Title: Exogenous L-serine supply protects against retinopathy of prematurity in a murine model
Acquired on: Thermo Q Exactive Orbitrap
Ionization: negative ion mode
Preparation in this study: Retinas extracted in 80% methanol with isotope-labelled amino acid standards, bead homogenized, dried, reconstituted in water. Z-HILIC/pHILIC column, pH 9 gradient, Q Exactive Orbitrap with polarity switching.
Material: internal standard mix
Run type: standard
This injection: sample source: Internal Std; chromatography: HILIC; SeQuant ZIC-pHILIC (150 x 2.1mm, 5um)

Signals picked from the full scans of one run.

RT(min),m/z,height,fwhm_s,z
12.24,314.887,1.4e4,10,-
12.24,408.878,1.3e4,17,-
12.24,158.943,1.0e4,18,-
12.24,299.148,1.0e4,44,-
12.24,137.939,9.9e3,35,-
12.24,314.018,9.5e3,36,-
12.24,298.876,7.5e3,11,-
12.24,230.903,6.7e3,27,-
12.24,354.871,6.0e3,35,-
12.24,306.916,6.0e3,6,-
12.24,376.853,5.5e3,10,-
12.26,175.945,3.7e4,33,-
12.26,135.944,2.6e4,35,-
12.26,294.879,2.6e4,33,-
12.26,196.927,2.5e4,17,-
12.26,258.949,2.2e4,35,-
12.26,246.949,1.8e4,35,-
12.26,289.032,1.6e4,14,-
12.26,372.857,1.2e4,13,-
12.26,285.019,1.1e4,20,-
12.26,293.178,6.7e3,46,-
12.26,158.008,6.1e3,13,-
12.29,176.942,2.8e4,32,-
12.29,402.994,2.1e4,17,-
12.29,198.982,1.9e4,29,-
12.29,96.951,1.3e4,7,-
12.29,238.909,8.5e3,35,-
12.29,313.174,8.5e3,37,-
12.29,338.886,6.6e3,33,-
12.29,283.136,5.7e3,33,-
12.32,285.799,1.0e4,68,-
12.32,213.011,6.1e3,23,-
12.34,276.894,3.6e4,35,-
12.34,198.917,3.3e4,30,-
12.34,187.865,1.8e4,182,-
12.34,294.764,1.4e4,23,-
12.34,396.853,1.4e4,20,-
12.34,224.877,1.0e4,48,-
12.34,174.987,7.3e3,18,-
12.34,225.795,6.6e3,32,-
